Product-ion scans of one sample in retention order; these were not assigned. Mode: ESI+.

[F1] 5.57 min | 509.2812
203.050	73
223.122	100
271.894	94
297.156	81
307.132	86
316.742	87
335.195	99
368.862	75
384.851	75
413.059	87
422.824	70
432.855	74
469.322	70
488.128	94

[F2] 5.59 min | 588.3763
104.108	41
179.144	12
184.073	100
271.196	15
319.867	17
378.805	13
387.281	13
405.284	21
425.118	17
439.018	14
456.221	16
465.024	13
570.346	13
588.377	25

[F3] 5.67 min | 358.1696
131.000	26
147.029	48
156.036	100
158.996	27
189.009	30
196.111	48
228.057	49
237.065	53
261.027	29
277.138	62
293.054	85
311.069	45
335.257	32
358.165	41

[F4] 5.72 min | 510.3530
104.108	100
105.072	21
117.074	23
119.083	14
121.105	13
129.068	15
132.102	54
135.083	13
173.137	15
175.150	16
215.179	13
252.983	14
276.208	13
292.932	16

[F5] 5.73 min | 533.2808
104.122	84
140.151	70
185.028	85
232.073	68
259.081	100
261.076	85
275.130	71
334.896	76
363.850	71
373.252	74
375.146	78
407.846	71
419.936	82
450.417	72

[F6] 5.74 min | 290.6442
104.108	33
105.074	12
112.992	12
125.000	54
136.932	24
162.946	32
166.062	23
180.959	19
181.026	48
184.074	100
192.957	12
236.984	17
240.099	58
251.094	14

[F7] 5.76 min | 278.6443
104.107	51
112.992	37
125.000	38
162.949	65
166.065	37
167.030	30
181.026	30
184.072	100
192.955	36
195.019	35
228.976	29
235.132	37
240.098	88
258.047	33

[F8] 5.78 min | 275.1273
98.977	21
110.976	15
112.991	14
131.002	100
133.101	15
149.013	15
152.987	12
156.037	31
158.999	12
191.024	20
194.091	14
203.023	13
217.037	14
233.038	11

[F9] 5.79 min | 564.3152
113.113	21
129.068	19
146.983	100
171.026	20
214.035	22
267.092	20
329.131	18
359.266	27
376.277	19
381.239	72
426.833	19
433.971	20
505.232	42
506.223	32

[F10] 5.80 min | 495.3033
91.054	46
97.030	79
105.067	36
107.085	29
119.086	61
121.103	52
131.084	37
133.100	44
147.112	34
149.096	30
161.134	61
171.118	48
175.151	31
184.073	100

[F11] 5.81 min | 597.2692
124.990	21
158.998	40
173.013	21
199.025	23
217.032	19
219.018	25
275.043	41
293.054	100
313.145	23
315.163	91
317.173	20
333.173	20
495.213	20
551.255	27

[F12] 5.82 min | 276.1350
91.059	19
98.974	29
105.071	24
109.024	15
119.021	19
131.001	95
147.031	44
149.012	38
156.036	100
159.000	23
184.070	17
191.023	21
203.025	19
217.035	16

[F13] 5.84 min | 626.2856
104.105	18
177.048	18
341.171	32
455.232	26
469.119	25
490.527	22
499.263	100
500.262	42
508.779	20
520.458	27
524.244	27
536.766	19
559.357	20
580.378	21

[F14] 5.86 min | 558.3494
226.959	15
322.938	18
367.373	20
389.151	15
399.251	24
414.464	15
449.876	16
450.809	16
455.239	35
456.226	17
465.849	16
480.529	18
499.262	100
500.276	37

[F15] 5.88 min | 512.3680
104.107	100
119.083	35
129.074	32
132.101	63
133.098	28
147.116	37
159.113	37
161.131	65
175.148	43
185.138	40
213.167	35
231.212	30
241.195	33
259.206	70

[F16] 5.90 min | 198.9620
116.943	25
120.955	40
121.024	22
122.949	75
138.950	33
139.950	26
140.959	100
156.957	40
156.974	22
158.971	73
168.969	23
170.966	21
174.973	50
176.980	32

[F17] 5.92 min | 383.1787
147.034	35
156.036	79
158.996	23
191.035	27
221.118	41
228.057	94
237.063	24
275.041	33
293.052	34
294.046	29
302.144	100
303.148	26
313.205	23
367.189	35

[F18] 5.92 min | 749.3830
135.050	6
251.121	6
383.171	7
414.274	5
477.180	6
485.726	5
523.305	6
540.873	5
586.257	5
587.993	7
633.826	5
665.348	5
700.703	5
749.375	100

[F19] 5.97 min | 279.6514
104.113	14
110.107	13
112.992	21
125.001	18
130.026	13
137.023	13
162.944	15
166.061	14
184.073	100
195.904	15
210.966	17
224.105	21
229.934	19
240.099	35

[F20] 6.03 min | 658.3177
104.104	18
146.984	17
313.277	45
314.275	17
371.179	29
407.253	27
462.792	19
482.228	23
509.202	19
531.250	100
534.238	17
566.739	17
590.327	48
620.430	21

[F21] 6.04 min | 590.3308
121.102	9
146.982	100
184.076	17
260.058	10
313.207	9
385.274	52
386.267	18
387.289	14
405.295	14
407.254	35
408.261	18
409.254	13
531.245	89
532.251	11

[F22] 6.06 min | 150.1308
91.055	3
106.066	4
108.084	5
115.058	3
116.931	4
119.074	3
120.082	22
122.101	3
133.096	4
134.096	71
135.105	100
136.108	10
137.114	3
150.128	26

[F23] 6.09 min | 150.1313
91.056	5
106.064	12
115.052	5
119.070	5
119.104	5
120.080	14
122.096	6
125.016	5
133.984	5
134.097	72
135.059	6
135.105	100
136.107	21
148.112	5

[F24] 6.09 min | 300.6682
104.107	90
112.989	35
118.920	33
125.000	24
132.102	51
136.931	25
147.122	24
181.029	25
184.074	100
191.043	28
234.135	48
237.102	41
240.103	35
296.060	27

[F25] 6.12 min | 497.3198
95.089	14
104.118	14
124.997	14
135.113	14
166.066	14
184.073	100
258.111	13
277.055	14
287.274	15
299.009	14
323.884	15
427.018	14
462.052	15
479.292	12

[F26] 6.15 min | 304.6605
104.107	17
112.989	20
124.999	61
136.931	18
162.946	37
166.069	20
180.955	17
181.026	34
184.074	100
212.243	14
240.032	18
240.099	68
242.100	14
266.114	14

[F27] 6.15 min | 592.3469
146.982	100
147.989	7
212.048	5
241.105	6
269.142	6
387.287	34
388.293	21
407.248	5
409.274	30
410.265	7
506.823	6
531.237	9
533.261	61
534.263	23

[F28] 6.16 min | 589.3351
104.108	16
163.083	9
387.031	10
388.284	9
409.257	13
427.832	9
486.042	10
503.327	10
527.280	12
531.237	12
533.261	100
534.270	16
586.364	10
589.335	8

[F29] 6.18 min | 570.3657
104.107	6
124.999	4
146.982	15
161.132	4
184.074	100
185.074	14
186.078	3
313.249	4
363.290	12
385.270	4
387.281	5
509.262	10
510.265	6
544.370	3

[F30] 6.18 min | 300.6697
98.978	31
104.085	32
104.108	86
132.106	100
147.120	32
156.991	31
166.070	31
175.967	30
234.133	79
243.864	29
252.951	42
260.911	30
260.958	32
292.162	33

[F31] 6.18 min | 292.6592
104.102	51
112.990	45
117.997	28
124.994	42
165.891	29
180.959	33
181.027	36
184.076	100
216.983	27
217.992	27
224.889	28
233.917	27
240.101	87
263.115	27

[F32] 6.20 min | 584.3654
104.108	14
173.044	16
367.211	18
387.281	14
425.274	34
459.251	27
476.324	18
485.147	14
500.847	16
505.212	15
525.279	100
526.280	27
562.383	13
576.932	14

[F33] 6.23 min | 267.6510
98.983	23
103.074	24
112.991	64
130.032	22
162.943	47
166.063	32
173.909	21
180.957	49
184.073	100
198.964	24
205.001	21
211.005	20
223.926	22
242.944	20

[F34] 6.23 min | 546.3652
104.106	54
125.030	16
184.071	100
185.014	19
185.082	31
186.077	17
239.055	22
262.080	19
331.673	17
398.796	17
407.227	19
420.225	19
449.323	17
453.831	16

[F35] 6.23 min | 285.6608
112.992	69
124.998	72
134.115	42
152.945	45
163.025	42
175.039	44
184.075	100
192.953	43
214.952	45
226.035	46
238.108	45
240.914	45
268.150	47
268.293	49

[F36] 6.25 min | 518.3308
104.107	57
105.113	7
146.986	18
247.075	6
290.898	10
313.270	30
314.279	11
336.884	6
415.221	6
432.839	6
459.250	100
460.242	37
478.324	6
486.428	7

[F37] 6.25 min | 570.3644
104.108	70
146.979	25
147.982	8
177.127	9
184.073	100
198.138	9
258.115	15
376.879	9
387.280	14
457.877	9
509.273	24
510.257	20
544.248	10
550.828	8

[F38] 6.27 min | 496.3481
104.107	45
184.074	100
185.080	23
258.112	14
313.269	13
314.288	13
314.876	8
325.919	7
345.202	7
397.234	8
413.870	8
418.242	9
420.275	8
478.314	7

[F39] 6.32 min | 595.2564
96.089	41
222.948	42
264.974	100
282.977	69
313.198	44
357.018	65
359.018	59
369.232	50
375.033	48
398.136	47
418.992	44
455.257	47
577.246	56
593.345	49

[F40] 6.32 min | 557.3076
109.102	23
125.127	14
142.170	14
151.150	21
190.999	12
221.222	14
239.235	27
257.247	37
313.272	100
314.281	21
357.148	15
455.807	13
467.743	16
473.217	13

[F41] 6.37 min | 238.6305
118.922	62
136.931	100
154.943	17
164.960	12
172.951	12
174.948	19
176.963	15
181.054	11
192.963	11
196.972	11
200.062	15
212.989	12
230.992	13
237.100	13

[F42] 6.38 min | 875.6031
105.109	15
266.293	14
284.296	14
389.300	20
422.220	16
438.295	100
439.245	14
439.306	36
440.303	14
512.356	14
521.251	15
666.901	23
679.251	14
701.907	15

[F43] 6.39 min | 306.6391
104.112	22
109.099	32
118.920	55
119.088	31
136.932	100
147.117	31
154.943	83
173.028	23
184.073	52
192.957	77
195.973	27
210.964	42
228.977	59
240.103	45

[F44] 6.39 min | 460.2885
176.990	100
237.035	18
250.960	22
260.745	21
288.885	20
291.110	22
336.862	20
336.928	18
337.265	37
338.255	19
399.225	23
417.241	87
418.232	37
419.258	18

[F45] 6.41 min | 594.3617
105.072	17
120.967	53
146.983	100
184.075	38
207.997	74
389.305	44
390.309	23
409.229	18
411.284	36
412.294	21
453.297	17
509.256	23
535.274	38
536.285	34

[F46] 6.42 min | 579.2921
133.022	14
149.024	10
230.987	11
293.224	11
341.057	10
353.265	100
354.268	24
365.129	11
393.477	17
395.273	11
428.016	18
457.561	12
576.385	14
577.397	21

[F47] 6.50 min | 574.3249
104.107	32
106.048	20
159.115	18
173.021	30
173.132	18
175.152	21
184.075	82
203.172	27
211.152	19
297.263	17
315.268	26
389.305	100
390.307	24
402.293	25

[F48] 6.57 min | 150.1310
93.078	3
94.086	3
95.071	3
105.060	6
106.066	4
115.049	3
120.083	20
122.101	3
128.016	3
132.081	3
133.089	3
134.097	64
135.105	100
136.109	16

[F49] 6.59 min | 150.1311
102.035	4
104.052	5
105.056	4
105.073	4
106.068	3
116.932	3
119.070	7
120.081	26
121.087	5
122.102	4
134.097	78
135.105	100
136.108	21
150.129	14

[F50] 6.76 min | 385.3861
164.117	14
221.935	12
256.852	9
274.054	11
277.883	9
279.893	12
288.891	11
296.199	17
315.387	11
324.327	100
325.327	27
331.887	12
341.778	12
352.314	10

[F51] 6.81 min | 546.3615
104.109	51
104.140	8
146.982	16
155.020	9
184.072	18
208.002	12
341.306	25
347.683	9
443.253	16
461.264	10
487.278	100
488.285	23
489.285	11
506.362	9

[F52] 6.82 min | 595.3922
145.101	70
207.989	87
289.186	87
326.838	99
330.185	81
365.149	76
369.099	76
389.292	72
443.898	93
468.249	79
470.819	78
491.281	79
510.266	78
535.273	100

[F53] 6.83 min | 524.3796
104.107	29
106.054	5
150.975	4
155.016	9
166.067	4
184.073	100
185.078	9
341.301	21
342.312	16
354.298	7
419.341	4
421.279	5
506.360	8
524.381	11

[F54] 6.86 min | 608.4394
98.988	10
171.008	11
184.075	100
185.077	23
263.107	12
319.163	13
384.861	10
452.871	12
459.215	10
482.342	11
484.828	11
509.760	12
565.328	11
606.441	26

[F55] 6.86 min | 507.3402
109.103	58
133.101	55
298.115	55
304.898	81
323.841	59
344.880	61
346.853	70
367.323	100
369.797	65
376.837	56
402.883	60
404.802	58
406.839	56
421.196	82

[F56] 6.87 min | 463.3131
197.042	77
215.084	97
271.036	70
277.178	70
289.068	69
301.865	61
303.139	60
316.853	75
349.832	61
357.313	100
363.224	68
377.231	65
407.839	75
411.872	65

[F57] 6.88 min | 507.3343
168.007	14
197.072	20
232.097	15
332.849	13
338.179	19
370.891	12
382.829	14
389.784	14
399.792	15
419.166	13
438.902	13
441.252	13
500.415	13
507.331	100

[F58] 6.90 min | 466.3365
142.026	7
155.010	10
267.309	7
276.965	7
294.315	100
295.316	33
296.328	9
312.322	28
314.373	6
356.992	8
392.288	14
393.295	7
463.296	7
464.319	21

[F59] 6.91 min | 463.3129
98.986	4
142.027	3
155.011	17
266.292	3
294.314	100
295.689	4
312.326	22
313.345	3
351.881	4
377.188	3
383.054	4
385.293	3
392.291	5
448.314	5

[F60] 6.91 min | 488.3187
120.966	13
145.997	14
158.987	6
176.994	91
195.001	13
365.302	7
366.306	7
367.306	8
381.848	6
427.258	14
445.268	100
446.268	22
447.276	10
457.966	7

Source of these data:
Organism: Acropora yongei
Mass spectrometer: maXis
Sample: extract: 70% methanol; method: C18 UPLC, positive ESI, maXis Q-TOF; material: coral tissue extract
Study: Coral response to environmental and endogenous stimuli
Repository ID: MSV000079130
